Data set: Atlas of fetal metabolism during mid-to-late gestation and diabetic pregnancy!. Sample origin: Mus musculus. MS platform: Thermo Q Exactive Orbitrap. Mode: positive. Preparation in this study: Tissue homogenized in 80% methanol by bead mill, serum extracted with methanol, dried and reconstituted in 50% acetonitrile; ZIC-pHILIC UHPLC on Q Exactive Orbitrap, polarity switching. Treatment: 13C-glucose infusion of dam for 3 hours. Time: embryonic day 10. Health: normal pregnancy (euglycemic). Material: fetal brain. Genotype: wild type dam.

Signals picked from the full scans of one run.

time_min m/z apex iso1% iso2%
16.53 791.7927 1.1e5 - -
16.53 790.3216 1.1e5 86 -
16.53 168.9156 1.1e5 - -
16.53 209.9723 1.1e5 - -
16.53 634.8195 1.0e5 - -
16.53 319.0474 1.0e5 - -
16.53 72.7582 1.0e5 - -
16.53 234.9074 9.5e4 - -
16.53 927.2854 9.5e4 128 -
16.53 812.3031 9.5e4 64 -
16.53 98.3096 9.4e4 - -
16.53 466.8549 9.3e4 - -
16.53 168.9584 8.6e4 - -
16.53 251.9439 8.3e4 - -
16.53 896.2853 8.3e4 60 -
16.53 495.8819 8.1e4 - -
16.53 568.8736 6.9e4 - -
16.53 381.0930 6.9e4 - -
16.53 74.9813 6.7e4 - -
16.53 318.9581 6.7e4 - -
16.53 212.9010 6.4e4 - -
16.53 526.7499 6.3e4 - -
16.53 718.8023 6.2e4 - -
16.53 213.0164 5.7e4 - -
16.53 292.9202 5.6e4 - -
16.53 73.7601 5.5e4 - -
16.53 107.6409 5.3e4 - -
16.53 656.8042 5.3e4 - -
16.53 401.8976 5.2e4 - -
16.53 74.2287 5.0e4 - -
16.53 359.0953 5.0e4 - -
16.53 441.9157 5.0e4 - -
16.53 78.4258 4.8e4 - -
16.58 915.7937 2.6e5 - -
16.58 675.3390 2.5e5 63 -
16.58 70.3158 2.5e5 - -
16.58 314.9019 2.2e5 - -
16.58 623.8275 2.2e5 - -
16.58 720.7734 2.2e5 - -
16.58 664.3481 2.1e5 81 -
16.58 979.7663 2.0e5 17 -
16.58 580.3659 1.8e5 55 -
16.58 190.9536 1.8e5 - -
16.58 591.3567 1.8e5 75 -
16.58 549.3661 1.7e5 - -
16.58 804.7557 1.3e5 - -
16.58 728.3208 1.3e5 75 -
16.58 686.3298 1.3e5 73 -
16.58 748.3297 1.2e5 113 -
16.58 832.3130 1.1e5 - -
16.58 455.8634 1.1e5 - -
16.58 602.3480 1.1e5 - -
16.58 948.7645 1.1e5 - -
16.58 379.9157 1.1e5 - -
16.58 560.3571 1.0e5 - -
16.58 171.0988 1.0e5 - -
16.58 256.0584 1.0e5 - -
16.58 86.5359 9.8e4 - -
16.58 420.8659 9.8e4 - -
16.58 969.2767 9.3e4 163 -
16.58 749.8012 8.6e4 - -
16.58 959.7558 8.6e4 - -
16.58 127.9695 7.8e4 - -
16.58 525.8987 7.8e4 - -
16.58 518.3661 7.3e4 - -
16.58 463.8982 6.8e4 - -
16.58 999.7756 6.7e4 - -
16.58 917.7659 6.7e4 - -
16.58 742.7550 6.5e4 - -
16.58 697.3209 6.2e4 - -
16.58 82.0894 6.2e4 - -
16.58 273.9517 6.2e4 - -
16.58 423.8793 6.1e4 - -
16.58 169.9796 5.9e4 - -
16.58 75.2005 5.9e4 - -
16.58 82.0268 5.6e4 - -
16.58 866.7587 5.5e4 - -
16.58 393.8627 5.1e4 - -
16.58 354.8947 4.7e4 - -
16.58 526.5604 4.5e4 - -
16.58 95.8672 4.5e4 - -
16.63 128.9733 2.6e5 - -
16.63 234.8213 2.4e5 - -
16.63 296.8591 1.5e5 - -
16.63 234.9545 1.4e5 - -
16.63 413.8729 1.3e5 - -
16.63 318.7475 1.2e5 - -
16.63 274.8941 1.2e5 - -
16.63 318.8340 1.0e5 - -
16.63 380.7017 8.8e4 - -
16.63 274.9561 8.6e4 - -
16.63 146.1650 8.1e4 - -
16.63 274.8144 7.7e4 - -
16.63 212.8531 7.5e4 - -
16.63 275.0341 7.5e4 - -
16.63 875.7738 7.4e4 - -
16.63 380.8147 7.3e4 - -
16.63 874.3032 6.9e4 80 -
16.63 84.9635 6.8e4 - -
16.63 106.9424 5.6e4 - -
16.63 106.9734 5.5e4 - -
16.63 274.9827 5.1e4 - -
16.63 340.7147 4.8e4 - -
16.63 402.6670 4.7e4 - -
16.63 358.9881 3.9e4 - -
16.63 106.9832 3.5e4 - -
16.68 296.7811 1.7e5 - -
16.68 128.9429 1.7e5 - -
16.68 755.8157 1.2e5 - -
16.68 235.0158 1.2e5 - -
16.68 777.7975 1.1e5 - -
16.68 545.8604 8.7e4 - -
16.68 819.7886 8.4e4 - -
16.68 797.8072 8.3e4 - -
16.68 525.8510 7.5e4 - -
16.68 168.9297 6.7e4 - -
16.68 620.8237 5.7e4 - -
16.68 206.9430 4.9e4 - -
16.68 235.0801 4.4e4 - -
16.68 180.9637 4.3e4 - -
16.68 213.0192 3.0e4 - -
16.73 671.8331 2.6e5 - -
16.73 724.8151 2.6e5 - -
16.73 629.8420 2.4e5 - -
16.73 682.8239 2.3e5 - -
16.73 640.8333 2.3e5 - -
16.73 766.8068 2.0e5 - -
16.73 713.8242 1.9e5 - -
16.73 587.8514 1.8e5 - -
16.73 598.8424 1.5e5 - -
16.73 808.7973 1.5e5 - -
16.73 651.8243 1.4e5 - -
16.73 609.8326 1.3e5 - -
16.73 693.8150 1.3e5 - -
16.73 556.8510 1.3e5 - -
16.73 735.8063 1.3e5 - -
16.73 850.7887 1.2e5 - -
16.73 892.7799 1.0e5 - -
16.73 567.8415 9.2e4 - -
16.73 714.7663 8.6e4 - -
16.73 878.7849 7.9e4 - -
16.73 976.7625 7.3e4 - -
16.73 725.3173 5.3e4 - -
16.73 124.0969 3.6e4 - -
16.78 794.8028 2.1e5 - -
16.78 524.8199 2.1e5 - -
16.78 900.7668 1.8e5 - -
16.78 692.7838 1.6e5 - -
16.78 608.8014 1.4e5 - -
16.78 754.7843 1.4e5 - -
16.78 690.8113 1.1e5 - -
16.78 838.7665 1.1e5 - -
16.78 502.8120 9.6e4 - -
16.78 546.8022 9.4e4 - -
16.78 630.7842 9.3e4 - -
16.78 679.8206 9.2e4 - -
16.78 568.7831 9.1e4 - -
16.78 962.7666 7.2e4 - -
16.78 606.8293 6.9e4 - -
16.78 358.8527 6.4e4 - -
16.78 595.8384 5.1e4 - -
16.78 460.8728 4.3e4 - -
16.78 712.8208 4.2e4 - -
16.83 144.9746 1.5e5 - -
16.83 144.9076 1.3e5 - -
16.83 637.8292 8.8e4 - -
16.83 916.7405 6.2e4 - -
16.83 184.9875 5.8e4 - -
16.83 708.7579 5.5e4 - -
16.83 376.8893 5.1e4 - -
16.83 667.7972 4.0e4 - -
16.83 854.7391 3.9e4 - -
16.83 420.8535 3.8e4 - -
16.89 496.8298 2.2e5 - -
16.89 664.7942 2.1e5 13 14
16.89 642.8122 1.7e5 - -
16.89 224.9121 1.6e5 - -
16.89 748.7762 1.5e5 - -
16.89 726.7940 1.5e5 - -
16.89 686.7756 1.1e5 - -
16.89 478.7937 1.1e5 - -
16.89 602.7938 1.1e5 - -
16.89 230.9077 1.1e5 - -
16.89 456.8116 1.0e5 - -
16.89 832.7585 9.5e4 - -
16.89 144.9324 8.2e4 - -
16.89 810.7766 7.4e4 - -
16.89 540.7936 5.6e4 - -
16.89 770.7583 5.5e4 - -
16.89 624.7752 4.9e4 - -
16.89 374.8265 4.5e4 - -
16.89 250.7866 4.2e4 - -
16.89 250.9327 3.8e4 - -
16.89 644.8108 3.4e4 - -
16.89 518.7849 3.0e4 - -
16.89 730.7401 2.9e4 - -
16.89 603.8251 2.9e4 - -
16.94 390.8656 2.3e5 - -
16.94 474.8480 2.1e5 - -
16.94 434.8296 1.7e5 - -
